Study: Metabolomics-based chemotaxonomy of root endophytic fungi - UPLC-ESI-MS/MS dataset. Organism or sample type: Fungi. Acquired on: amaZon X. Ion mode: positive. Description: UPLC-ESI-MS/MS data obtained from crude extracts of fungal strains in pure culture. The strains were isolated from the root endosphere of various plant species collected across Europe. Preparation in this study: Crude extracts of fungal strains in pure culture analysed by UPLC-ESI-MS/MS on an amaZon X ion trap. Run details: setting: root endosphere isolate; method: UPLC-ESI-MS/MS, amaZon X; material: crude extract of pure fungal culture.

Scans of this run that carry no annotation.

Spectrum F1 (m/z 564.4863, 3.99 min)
big peaks [over 40%] | 547.230 548.176
mid-size peaks [10 to 40%] | 200.897 480.867
small peaks [up to 10%] | 544.956 503.027 442.029 532.053 545.523 546.147 291.021 333.897 414.996 274.865 530.147 220.928 500.836 392.929 347.928 282.958

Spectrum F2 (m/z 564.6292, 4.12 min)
big peaks [over 40%] | 548.141 435.152 547.197
mid-size peaks [10 to 40%] | 548.897 321.741 502.772 501.835 502.028 528.022 252.713 548.403 529.148 393.938
small peaks [up to 10%] | 297.084 411.208 419.020 236.990 548.528 322.061 486.804 375.923 365.864 545.237 550.422 373.924 508.017

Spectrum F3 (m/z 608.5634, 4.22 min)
big peaks [over 40%] | 520.085 203.022 458.898 592.189 574.403 590.179 591.029 592.341 278.834 435.335
mid-size peaks [10 to 40%] | 565.435 297.959 587.145 573.021 508.898 399.021 415.834 562.177 551.115 383.833 590.615 283.989 534.118 239.833 589.082 591.292 375.833 295.864

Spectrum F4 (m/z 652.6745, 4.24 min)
big peaks [over 40%] | 635.265 636.178
mid-size peaks [10 to 40%] | 633.353 368.867 616.818 616.118 407.792 618.402 503.084 427.897 635.428 591.116 624.805 195.022 576.272 338.116 492.548 531.836 264.929
small peaks [up to 10%] | 618.178 607.209 416.178 344.959 583.991 262.803 537.928 308.709 459.678

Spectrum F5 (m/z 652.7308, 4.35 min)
big peaks [over 40%] | 635.291 636.137 634.272 356.803 614.616
mid-size peaks [10 to 40%] | 489.960 527.992 538.836 463.897 503.178 327.084 561.710 389.990 550.272 358.772 632.278 306.834 632.092 384.834 339.960 364.959 244.053 337.085 353.085 308.990 535.614 237.022 324.052

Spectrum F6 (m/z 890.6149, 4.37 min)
big peaks [over 40%] | 283.897 802.291 441.150 715.741 620.366 871.181 855.147 787.428 810.991 758.774 569.116 521.990 852.835 577.928 646.803 687.022 514.959 845.240 716.148
mid-size peaks [10 to 40%] | 346.929 870.245 421.804 845.437 596.929 608.022 746.272 713.990 870.983

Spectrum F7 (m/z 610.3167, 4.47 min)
big peaks [over 40%] | 551.900
mid-size peaks [10 to 40%] | 552.882 493.783
small peaks [up to 10%] | 549.936 494.840 553.886 491.951

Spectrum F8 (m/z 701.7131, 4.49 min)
big peaks [over 40%] | 363.050 364.005 422.726 588.462 474.209 683.148 684.064 360.905
mid-size peaks [10 to 40%] | 605.834 683.426 664.991 359.928 358.972 379.959 582.022 610.053 404.803 654.207 362.021 684.438 682.835 685.553 475.209 443.803 435.115 313.053 343.959 493.960

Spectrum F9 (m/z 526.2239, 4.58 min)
big peaks [over 40%] | 481.847 437.819
mid-size peaks [10 to 40%] | 482.849 463.856 438.818 480.903
small peaks [up to 10%] | 464.858 479.857 483.869 393.793 263.819 483.019 507.875 435.835 439.770 508.873 436.814 465.862

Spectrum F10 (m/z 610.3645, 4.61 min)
big peaks [over 40%] | 553.022 564.160 417.866 593.080 590.995 565.851 566.922 538.940 559.834 373.709 525.959
mid-size peaks [10 to 40%] | 353.991 321.113 592.245 527.897 575.147 526.985 466.937 522.928 571.741 475.334 487.116 501.870 590.023 411.742 235.897 492.210 433.897

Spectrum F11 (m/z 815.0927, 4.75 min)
big peaks [over 40%] | 796.237 795.295 476.222 617.420 690.935 543.169 291.991
mid-size peaks [10 to 40%] | 570.241 688.054 686.428 751.063 469.834 721.116 779.179 797.185 701.366 701.591 702.803 571.147 396.897 349.959 795.923 796.584 276.053 313.054 623.834 559.954 766.334

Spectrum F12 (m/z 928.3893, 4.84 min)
big peaks [over 40%] | 891.929 794.180 756.234 532.063 588.974 909.626 910.572 758.053 312.928 757.315 889.991 683.303 898.834 424.022
mid-size peaks [10 to 40%] | 597.116 645.000 820.294 806.367 821.178 926.553 739.929 865.273 476.084 828.428 477.836 317.834 882.179 846.053

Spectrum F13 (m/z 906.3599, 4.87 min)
big peaks [over 40%] | 684.834 816.960 449.866 622.024 888.219 886.207
mid-size peaks [10 to 40%] | 817.275 887.818 850.117 603.084 739.398 843.398 662.399 459.814 841.343 816.553 807.746 630.773 665.303 873.493 859.490 744.990 670.930 886.709 628.991 516.961 554.209 592.146

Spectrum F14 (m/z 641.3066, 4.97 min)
big peaks [over 40%] | 623.117
mid-size peaks [10 to 40%] | 488.006 485.943 624.194 489.010
small peaks [up to 10%] | 605.023 621.271 503.038 621.050 459.791 457.928 195.929 503.950 364.017 502.009 596.022 360.022 486.986 622.176 351.837 350.997 344.960 496.945 393.084 364.865 321.897 625.264 463.053

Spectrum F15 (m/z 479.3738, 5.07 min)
big peaks [over 40%] | 361.006
mid-size peaks [10 to 40%] | 361.978 362.979
small peaks [up to 10%] | 344.970 342.963 343.921 434.959

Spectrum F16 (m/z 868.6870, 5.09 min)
big peaks [over 40%] | 850.617 850.396 722.431 866.559 848.242 776.428 750.335
mid-size peaks [10 to 40%] | 723.400 704.460 797.336 866.327 851.552 522.079 852.585 364.039 460.334 339.803 413.960 453.959 739.303 577.276 521.063 806.423 706.355 603.053 720.241 380.169 703.147

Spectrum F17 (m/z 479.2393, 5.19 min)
big peaks [over 40%] | 360.980
mid-size peaks [10 to 40%] | 344.928 361.974 342.990 363.004 250.875
small peaks [up to 10%] | 345.926 358.978 343.982 327.071 298.929 418.663 140.944 402.209 461.174 258.991

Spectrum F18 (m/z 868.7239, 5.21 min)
big peaks [over 40%] | 722.442 706.449 398.174
mid-size peaks [10 to 40%] | 723.420 707.413 399.183 708.399
small peaks [up to 10%] | 724.412 380.245 706.604 722.723 850.485 560.258 561.336 381.184 851.546 706.740

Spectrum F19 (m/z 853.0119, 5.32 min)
big peaks [over 40%] | 706.449 707.418
mid-size peaks [10 to 40%] | 398.159 708.408
small peaks [up to 10%] | 560.242 399.139 707.592 380.092 366.198

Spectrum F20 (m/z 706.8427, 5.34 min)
big peaks [over 40%] | 560.270 398.177
mid-size peaks [10 to 40%] | 561.272 399.203 380.155
small peaks [up to 10%] | 562.435 562.212 561.548 381.247 688.478 366.076 530.022

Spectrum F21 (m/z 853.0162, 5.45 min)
big peaks [over 40%] | 706.466 707.430
mid-size peaks [10 to 40%] | 398.170
small peaks [up to 10%] | 708.367 380.188 399.176 708.556 561.351 560.228

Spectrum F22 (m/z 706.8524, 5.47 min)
big peaks [over 40%] | 560.314 561.300 398.118
mid-size peaks [10 to 40%] | 688.113
small peaks [up to 10%] | 687.188 384.147 674.447 688.295 689.058 380.266 366.068 599.261 544.342 526.178 562.087 378.926 494.897 203.991 399.151 623.116 294.928 642.991 687.741 681.087 644.795 689.401 609.428 685.780

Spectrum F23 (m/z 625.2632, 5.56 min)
big peaks [over 40%] | 487.997
mid-size peaks [10 to 40%] | 488.971 460.014
small peaks [up to 10%] | 363.906 461.063 489.115 485.915 200.893

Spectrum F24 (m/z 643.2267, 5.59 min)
big peaks [over 40%] | 488.016
mid-size peaks [10 to 40%] | 488.995 625.142 363.875 354.962 623.176 626.245 462.007
small peaks [up to 10%] | 490.788 626.023 272.022 460.035 624.241 623.939 603.022 460.989 533.990 488.420 365.039 610.022 505.707 552.930 327.897 581.062 609.006 581.213 406.462 515.959

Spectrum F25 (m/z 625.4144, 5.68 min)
big peaks [over 40%] | 487.972
mid-size peaks [10 to 40%] | 461.985 488.978 460.050 363.887
small peaks [up to 10%] | 463.044 459.750 480.928 469.116 488.493 323.928 608.321 545.238 270.093 597.334 365.008 605.430 464.273 378.992 183.083 324.865 350.873 592.250 364.066 510.865 434.115 499.115

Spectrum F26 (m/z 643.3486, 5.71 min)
big peaks [over 40%] | 623.150 625.263 625.057 460.022 464.834 364.085 354.904 542.084 463.023 332.834
mid-size peaks [10 to 40%] | 488.928 197.053 606.522 546.171 363.902 626.268 196.053 567.303 477.990 487.952 624.219 539.053 311.772 354.022 580.928 501.056 462.061 526.022

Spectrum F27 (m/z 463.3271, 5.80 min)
big peaks [over 40%] | 344.975
mid-size peaks [10 to 40%] | 346.997 345.964 343.092 443.997 326.986
small peaks [up to 10%] | 250.911 327.897 291.990 244.897 402.084 426.116 333.101

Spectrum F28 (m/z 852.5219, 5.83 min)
big peaks [over 40%] | 706.438 707.403
mid-size peaks [10 to 40%] | 832.191 398.173 833.394
small peaks [up to 10%] | 521.973 325.178 818.440 735.178 708.459 429.746 449.928 786.584 788.181 687.147 346.711 804.304 672.086 399.154 688.090 850.241 489.022 608.960 396.959 770.991 707.596 792.397 701.116

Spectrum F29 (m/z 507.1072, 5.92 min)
big peaks [over 40%] | 344.959 362.975
mid-size peaks [10 to 40%] | 343.009 250.943 364.037 431.005 430.840 345.908
small peaks [up to 10%] | 386.998 346.117 420.991 428.993 264.915 273.022 487.016 327.058 362.053 184.921 389.959 316.949 343.863 360.930 368.991 307.993 319.990 364.221 488.959 334.990

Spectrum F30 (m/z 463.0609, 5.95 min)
big peaks [over 40%] | 344.959 342.930 250.921
mid-size peaks [10 to 40%] | 345.947
small peaks [up to 10%] | 328.900 343.959 444.143 419.134 346.056 251.925 316.856 417.019 383.115 301.084 298.991 326.928 427.084 154.959 347.101 349.991 343.134 363.041 305.178 165.022

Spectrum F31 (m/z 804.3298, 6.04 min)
big peaks [over 40%] | 553.998 478.093 750.256
mid-size peaks [10 to 40%] | 518.019 536.141 450.013 551.983 785.276 496.078 553.118 479.042 686.991 786.067 555.323 267.084 552.267 784.144 472.968 432.012 696.212 535.819 751.093 554.177 537.147 460.142 751.276 784.302 391.960

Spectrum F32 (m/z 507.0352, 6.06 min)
big peaks [over 40%] | 361.020 342.973
mid-size peaks [10 to 40%] | 428.999 343.977 345.011 429.848 361.893 327.084 362.104
small peaks [up to 10%] | 362.934 335.022 174.959 402.116 424.023 386.931 490.959 250.978 444.960 200.967 481.252 329.928 277.272 461.889 358.118 451.178 368.772 390.460 489.045

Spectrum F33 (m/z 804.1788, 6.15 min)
big peaks [over 40%] | 784.164 786.346 785.364 784.454
mid-size peaks [10 to 40%] | 767.393 510.022 767.147 529.991 495.022 593.022 755.875 766.051 375.054 766.432 769.991 666.139 282.084 514.207 515.178 563.047 700.397 298.053 560.803 756.928 554.072 510.929 766.251 629.178

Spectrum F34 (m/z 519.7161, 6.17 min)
big peaks [over 40%] | 342.965
mid-size peaks [10 to 40%] | 458.946 343.980 460.049
small peaks [up to 10%] | 415.026 459.126 344.990 387.220 460.983 303.002 361.084

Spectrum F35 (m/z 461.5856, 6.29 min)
big peaks [over 40%] | 344.984 343.002
mid-size peaks [10 to 40%] | 343.948
small peaks [up to 10%] | 326.943 346.016 362.928 337.959 321.053 442.260 424.116 382.928 425.048 443.994 250.916 245.959 248.924 400.964 297.834 312.021 443.210

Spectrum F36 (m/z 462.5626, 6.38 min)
big peaks [over 40%] | 344.963
mid-size peaks [10 to 40%] | 342.991 343.970 326.961
small peaks [up to 10%] | 345.911 346.978 443.849 283.023 416.880 444.910 300.985 252.022 346.107 400.928 446.211 216.866 381.712

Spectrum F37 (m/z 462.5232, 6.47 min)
big peaks [over 40%] | 344.969
mid-size peaks [10 to 40%] | 342.881 419.026 326.935 445.207 444.999 328.812 343.951
small peaks [up to 10%] | 343.071 332.055 242.804 318.897 230.084 323.897 426.085 345.909 427.209 444.147 173.022 320.084 443.023 445.541 428.834 255.053 415.334 347.022 299.882 332.991

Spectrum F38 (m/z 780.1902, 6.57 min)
big peaks [over 40%] | 762.292 744.249 760.351
mid-size peaks [10 to 40%] | 761.269 762.005 539.950 708.183 278.777 522.040 620.241 304.147 422.679 510.147 743.835 422.907 342.022 529.018 523.125 363.178 390.981 633.803 393.772 728.085 449.147 546.080
small peaks [up to 10%] | 498.243 621.897 440.959

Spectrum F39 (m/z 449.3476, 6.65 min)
big peaks [over 40%] | 387.064
mid-size peaks [10 to 40%] | 388.078 405.079 431.034
small peaks [up to 10%] | 331.057 268.997 406.092 432.010 403.107 287.051 360.952

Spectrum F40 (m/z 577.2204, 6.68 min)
big peaks [over 40%] | 440.999
mid-size peaks [10 to 40%] | 342.942 557.011 557.256
small peaks [up to 10%] | 442.037 533.172 371.054 558.092 181.897 360.986 495.004 282.981 275.022 354.834 407.866 448.990 241.085 359.084 443.030 415.991 532.112 556.242 391.084 356.022 380.116 302.990 478.924 452.909

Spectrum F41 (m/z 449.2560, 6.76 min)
big peaks [over 40%] | 304.988 387.026 331.041 428.984
mid-size peaks [10 to 40%] | 387.987 287.037 277.053 360.928 405.079 430.976 258.022 432.150 140.959 194.867 272.929 431.835 123.027 180.990 388.179 314.990
small peaks [up to 10%] | 269.023 236.959 310.990 329.147 414.053 345.053 321.897 309.053

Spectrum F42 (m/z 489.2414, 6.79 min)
big peaks [over 40%] | 344.982
mid-size peaks [10 to 40%] | 250.944 346.000
small peaks [up to 10%] | 342.937 328.017 326.989 343.948 427.045

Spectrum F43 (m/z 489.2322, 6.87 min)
big peaks [over 40%] | 344.965
mid-size peaks [10 to 40%] | 250.942 346.012 342.982
small peaks [up to 10%] | 251.882 326.985 305.903 471.178

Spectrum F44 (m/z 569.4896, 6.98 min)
big peaks [over 40%] | 509.170
mid-size peaks [10 to 40%] | 510.125 352.986
small peaks [up to 10%] | 511.205 354.001 550.089 447.073

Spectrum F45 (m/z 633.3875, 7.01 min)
big peaks [over 40%] | 615.168 427.072 489.041
mid-size peaks [10 to 40%] | 445.023 453.080 471.043 589.236 616.145 283.012 490.016 557.012 468.943 472.001 587.237 264.929 486.890 614.160 427.971
small peaks [up to 10%] | 445.947 616.285 612.459 348.868 513.052 301.031 588.022 616.502 569.119 463.065

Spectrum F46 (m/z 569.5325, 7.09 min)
big peaks [over 40%] | 509.132 448.992
mid-size peaks [10 to 40%] | 449.973 510.157 451.069 446.900 423.086 405.773 551.957 353.043 250.928 527.243 449.679 551.044 289.116 236.928 538.053 271.053
small peaks [up to 10%] | 343.991 223.022 431.116 380.772 486.022 508.022 434.053 434.896 532.959 503.920

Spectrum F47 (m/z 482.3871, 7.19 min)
big peaks [over 40%] | 321.008 302.973 464.835
mid-size peaks [10 to 40%] | 321.987 464.229 446.932
small peaks [up to 10%] | 446.045 303.968 465.688 463.698 259.101 321.668 445.412 135.038 136.116 169.022 167.015 298.991 255.803 260.021 438.210 464.463 291.996

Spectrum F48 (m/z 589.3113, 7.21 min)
big peaks [over 40%] | 571.087 471.011 468.984 400.994 382.989
mid-size peaks [10 to 40%] | 452.986 399.054 572.082 283.016 281.016 469.949 472.034 376.947 383.942 454.047 543.133 526.980 427.044 444.999
small peaks [up to 10%] | 402.075 545.010 424.953 570.396 569.106 381.047 265.133 400.089 442.063

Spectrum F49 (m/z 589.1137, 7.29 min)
big peaks [over 40%] | 571.177 401.004 399.058 469.016 570.207 471.035 552.229 452.981 281.032 470.071
mid-size peaks [10 to 40%] | 553.247 283.048 572.207 545.110 543.170 376.928 427.013 382.990 400.044 473.028 402.051 570.366 472.026 569.153 282.072 451.965 426.052 554.252

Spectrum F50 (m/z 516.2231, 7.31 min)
big peaks [over 40%] | 324.168 496.113 498.210 304.945 497.111 322.327 303.023 320.878
mid-size peaks [10 to 40%] | 465.738 342.216 472.999 478.085 323.213 259.101 454.160 323.062 230.959 289.167 276.928 277.124 499.146 325.275 446.950 306.216 451.991 478.873 325.092 182.865

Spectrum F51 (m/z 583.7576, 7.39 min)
big peaks [over 40%] | 430.938 565.116
mid-size peaks [10 to 40%] | 447.015 567.057 287.006 447.974 564.587 566.140 446.708
small peaks [up to 10%] | 563.690 564.162 240.926 431.966 357.116 546.945 449.023 302.960 440.430 521.073 548.199 369.053 429.006 304.190 446.151 424.928 454.116 429.897 430.498
